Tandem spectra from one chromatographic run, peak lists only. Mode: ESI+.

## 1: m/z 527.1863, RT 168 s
283.1573 100
527.1850 58
281.1419 26
265.1465 24
267.1247 22
337.1113 20
265.1097 16
284.1615 12
329.0909 10
403.0922 10
300.1199 9
465.1803 8
347.1304 8
220.0708 8
268.1285 7
323.1498 7
249.1158 7
149.0631 7
266.1516 6
267.1591 6
285.1586 6
311.1319 6
339.1457 5
343.1234 5
269.1403 5
127.0449 5
233.0748 5
383.1320 5

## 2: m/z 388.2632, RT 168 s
89.0618 100
133.0886 99
177.1159 33
371.2356 13
205.0957 10
134.0922 5
90.0654 4
327.2090 4
87.0460 4
221.1434 4
283.1812 3

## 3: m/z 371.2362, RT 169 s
89.0619 100
133.0886 63
177.1161 12
87.0458 4
107.0724 4
90.0658 3

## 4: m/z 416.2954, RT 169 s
133.0883 100
89.0618 63
177.1171 52
371.2353 49
193.0687 12
416.2946 11
134.0919 8
283.1847 8
205.0958 7
327.2084 7
372.2376 6
221.1427 6
239.1536 4
90.0671 4
395.1952 3
195.1255 3
195.0634 3

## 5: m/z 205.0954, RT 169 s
163.0312 100
181.0421 70
161.0687 52
145.0198 47
119.0039 44
139.0542 40
183.0826 34
137.0145 34
100.9933 32
126.0461 29
189.0471 27
113.0388 16
148.0605 14
161.0146 11
205.0965 10
143.0052 9
135.0518 8
179.0265 6
155.0268 6
117.0425 5
100.0305 5
98.9782 5
167.0262 4
151.0305 4
177.0476 4
164.0357 4
122.0438 4
124.9931 4
182.0442 4
56.9672 3
133.0190 3
152.0627 3
174.0784 3

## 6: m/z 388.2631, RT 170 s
89.0618 100
133.0886 92
177.1156 26
205.0959 12
371.2361 10
90.0651 5
134.0919 5
87.0464 5
327.2090 3

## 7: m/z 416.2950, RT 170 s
133.0885 100
89.0614 67
371.2385 47
177.1153 44
175.1221 7
134.0931 7
221.1419 6
372.2393 6
205.0943 6
416.2958 6
193.0702 6
195.0645 5
327.2101 5
249.1198 4
239.1561 4
233.1206 4
283.1824 4
178.1197 3

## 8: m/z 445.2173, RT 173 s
265.1489 100
193.0902 32
247.1384 26
266.1530 22
229.1265 16
159.0835 15
175.0800 13
159.1200 12
189.0956 10
217.1244 9
145.1034 9
201.1304 9
187.1142 9
147.0830 8
199.1169 8
131.0874 8
173.1369 7
163.0790 7
233.0840 6
155.1102 6
149.1021 6
219.1382 6
111.0449 6
249.1499 6
211.1160 5
194.0938 5
158.0766 5
119.0891 5
146.1083 5
157.1017 5
443.2346 5
248.1421 4
151.0797 4
177.1001 4
173.0987 4
167.0722 4

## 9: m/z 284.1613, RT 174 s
265.1471 100
284.1613 18
266.1487 15
125.0634 9
135.0831 8
109.0686 7
167.0756 7
137.0614 7
189.0943 6
99.0471 6
247.1371 6
259.0934 6
205.1259 6
151.0777 6
282.1383 5
119.0872 5
241.0760 5
145.1046 5
149.0990 5
165.0963 5
131.0051 5
179.1117 5
267.1548 4
163.0779 4
143.0941 4
157.1057 4
202.1132 4
91.0551 4
133.0650 4
163.1123 4
105.0705 4
121.0650 4
152.0339 4
159.0804 4
123.0831 4
221.1249 4

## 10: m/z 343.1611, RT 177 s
105.0354 100
163.0791 98
202.1118 51
145.0523 39
181.0552 24
341.1974 16
164.0812 14
203.1136 10
123.0439 8
182.0549 7
123.1216 7
143.0944 6
95.0500 5
227.1075 5
106.0366 5
153.0578 5
84.0815 5
324.2249 5
243.1488 4
123.0835 4
228.1362 4
135.0851 4
83.0842 4
162.0782 4
155.0730 4
163.0539 4
105.0721 3
125.0612 3
159.0817 3

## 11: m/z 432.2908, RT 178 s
133.0887 100
89.0618 92
177.1160 33
415.2640 14
227.1090 11
134.0924 6
87.0462 5
90.0652 4
221.1434 4

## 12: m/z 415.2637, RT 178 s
89.0619 100
133.0886 79
177.1160 20
87.0465 6
134.0922 5
90.0652 4
202.1115 3

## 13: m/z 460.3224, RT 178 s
133.0888 100
89.0619 49
177.1158 44
415.2639 43
460.3221 20
416.2670 11
305.0966 10
221.1436 8
193.0692 7
134.0907 6
227.1104 5
247.0940 5
231.0587 5
327.2108 5
371.2346 4
178.1200 4
249.0713 4
287.0883 4
265.1714 3
90.0650 3
87.0451 3

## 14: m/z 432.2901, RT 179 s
133.0885 100
89.0616 100
177.1158 30
415.2636 11
134.0921 6
90.0653 5
87.0459 5
221.1436 4

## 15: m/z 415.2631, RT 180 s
89.0616 100
133.0885 75
177.1160 17
202.1115 7
87.0457 7
134.0923 5
90.0651 4
107.0723 4

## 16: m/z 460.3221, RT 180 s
133.0885 100
89.0618 70
305.0973 41
177.1160 39
415.2620 31
249.0693 27
231.0578 23
460.3226 18
287.0847 16
221.1455 13
127.0407 10
416.2636 10
134.0929 9
371.2377 8
213.0481 8
227.1095 6
327.2074 6
145.0559 6
247.0941 5
251.0919 4
271.1249 4
133.0634 4
149.0977 4
178.1238 4
195.0590 4
90.0665 4
126.0253 4
149.0657 3
283.1599 3
271.1010 3
131.0731 3
222.1461 3
191.0742 3
193.0807 3

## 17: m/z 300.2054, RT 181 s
102.0935 100
202.1119 98
123.1196 64
216.1274 53
145.0523 45
159.0675 38
99.0452 24
115.0410 19
81.0722 18
203.1143 15
84.0823 15
193.1420 15
128.1080 11
95.0869 9
125.0623 9
231.0618 8
103.0987 7
137.0615 7
228.1274 7
124.1214 5
249.0682 5
267.1275 5
97.0674 5
105.0714 5
217.1271 5
119.0852 5
109.0671 4
101.0256 4
131.0889 4
179.1114 4
161.1012 4
91.0564 4
213.0535 4
145.0198 4
147.0815 3

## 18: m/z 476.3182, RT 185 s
133.0887 100
89.0618 51
177.1160 44
459.2909 22
221.1431 8
134.0918 7
460.2940 5
415.2639 4
178.1194 4
265.1702 3
175.1007 3

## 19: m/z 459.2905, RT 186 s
89.0617 100
133.0884 97
177.1158 24
134.0919 8
87.0463 6
90.0646 5
107.0723 3

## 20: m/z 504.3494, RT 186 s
133.0883 100
89.0617 56
177.1155 45
459.2896 36
504.3490 33
460.2913 11
221.1425 9
134.0925 8
415.2654 5
249.1213 4
131.0734 4
178.1189 4
175.1001 4
265.1709 4
371.2391 3
90.0657 3

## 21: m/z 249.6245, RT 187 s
159.0839 100
129.0724 81
141.0726 63
204.0812 61
157.0675 55
203.0742 53
144.0601 50
170.0761 47
128.0641 47
187.0788 44
161.0648 43
131.0879 39
145.0665 33
207.0579 33
189.0569 32
171.0830 31
173.0632 30
142.0795 27
158.0744 27
163.0303 26
175.0788 24
116.0635 23
233.0741 23
161.0996 22
115.0568 21
172.0542 21
216.0824 19
155.0630 19
189.0948 18
205.0894 17
181.0424 17
174.0715 16
146.0748 16
169.0754 16
171.0461 14
218.0971 14

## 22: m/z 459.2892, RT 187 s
89.0615 100
133.0881 79
177.1149 17
134.0922 6
90.0649 5
87.0458 4

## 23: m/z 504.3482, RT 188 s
133.0879 100
89.0612 52
177.1151 44
205.0888 40
459.2902 29
207.1051 25
504.3479 19
175.0778 13
303.1305 11
181.0528 11
206.0936 10
219.1078 9
208.1086 9
460.2904 8
249.1213 8
187.0801 8
131.0523 7
127.0407 7
221.1380 6
145.1052 6
167.0734 6
178.1189 6
175.1013 5
265.1479 5
159.0864 5
105.0723 5
85.0301 5
192.0802 5
371.2313 5
107.0891 5
115.0771 5
321.1319 5
190.0689 5
304.1317 5
90.0641 4
231.1055 4

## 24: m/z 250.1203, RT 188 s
159.0836 100
129.0722 76
141.0724 62
144.0595 60
187.0790 58
128.0649 54
170.0754 52
204.0814 49
157.0674 48
203.0750 47
131.0872 40
161.0643 37
189.0568 35
145.0669 34
173.0637 32
142.0801 29
171.0843 27
158.0739 26
116.0644 25
207.0576 24
172.0546 22
163.0300 21
205.0884 20
175.0787 19
115.0559 19
156.0610 18
146.0744 18
169.0780 18
160.0885 17
174.0700 17
189.0924 17
143.0870 15
155.0637 15
160.0561 15
130.0786 14
216.0800 14

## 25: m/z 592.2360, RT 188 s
126.0243 100
351.2391 54
335.2429 44
333.2278 43
353.2544 30
478.2706 28
460.2602 26
476.2570 26
464.2558 19
448.2621 18
458.2450 15
253.1635 15
227.1482 15
352.2433 13
496.2834 13
321.2292 13
494.2662 13
334.2329 12
208.0692 12
323.2411 12
337.1116 11
281.1414 11
315.2172 11
339.2369 11
466.2702 10
369.2493 9
317.2318 9
371.2664 9
462.2801 9
209.1346 8
211.1511 8
223.1522 8
235.1523 7
477.2560 7
354.2560 7
465.2600 6

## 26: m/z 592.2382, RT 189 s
126.0241 100
333.2287 52
351.2399 49
335.2422 47
353.2542 37
460.2583 29
281.1418 29
476.2564 28
478.2695 23
227.1480 21
208.0676 19
448.2609 18
464.2553 16
323.2430 15
352.2412 15
334.2290 15
458.2456 14
315.2152 13
466.2678 13
209.1380 13
494.2683 12
496.2803 12
253.1650 11
317.2341 11
337.1081 10
339.2367 10
336.2471 10
321.2252 10
369.2494 9
225.1672 9
229.1622 8
211.1502 8
309.1879 7
305.2307 7
159.0846 7
459.2482 7

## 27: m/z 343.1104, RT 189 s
163.0784 100
181.0528 91
105.0361 79
164.0818 12
153.0579 10
182.0556 10
140.0509 9
95.0508 9
341.2050 8
106.0390 7
171.0684 7
167.0747 6
123.0478 6
145.1048 5
125.0618 5
202.1108 5
137.0647 5
165.0947 5
147.1189 4
155.0775 4
95.0883 4
99.0440 4
135.0827 4
183.1054 4
123.0817 4
109.0675 4
123.1200 4
323.1829 4
133.1015 4
149.0987 3
223.1312 3
176.0893 3
179.1110 3
151.0780 3
205.1259 3
163.1155 3

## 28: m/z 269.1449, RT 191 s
251.0862 100
207.0590 91
249.1220 65
267.1639 65
163.0315 63
233.0771 62
161.0676 60
181.0441 45
189.0468 32
227.1100 31
159.0839 31
205.0951 27
145.0197 27
183.0825 23
139.0544 20
174.0763 19
129.0698 18
225.0688 18
119.0045 17
95.0892 15
135.0841 14
126.0473 13
204.0824 13
196.0914 12
171.0857 12
203.0750 12
152.0616 11
123.0815 11
105.0712 11
100.9926 10
107.0874 10
131.0879 10
121.0685 10
149.1008 10
147.0842 10
187.0777 9

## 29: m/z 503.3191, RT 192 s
133.0889 100
89.0620 95
177.1161 29
134.0922 8
87.0463 8
90.0651 6
131.0733 5
221.1429 3

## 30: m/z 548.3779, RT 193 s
133.0890 100
177.1156 51
89.0620 42
548.3788 41
503.3192 36
221.1439 11
504.3237 10
271.1369 8
134.0924 8
178.1209 5
337.1142 5
175.1005 5
131.0722 5
265.1707 5
476.2614 4
126.0271 3
327.2085 3
309.2004 3

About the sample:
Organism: Homo sapiens
Mass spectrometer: maXis
Preparation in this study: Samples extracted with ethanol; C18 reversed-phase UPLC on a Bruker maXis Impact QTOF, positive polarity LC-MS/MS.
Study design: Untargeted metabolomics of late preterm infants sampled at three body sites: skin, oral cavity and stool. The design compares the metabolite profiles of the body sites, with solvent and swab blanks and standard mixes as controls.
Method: C18 RP-UPLC maXis Impact positive mode
Clinical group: healthy late preterm infant
Material: feces
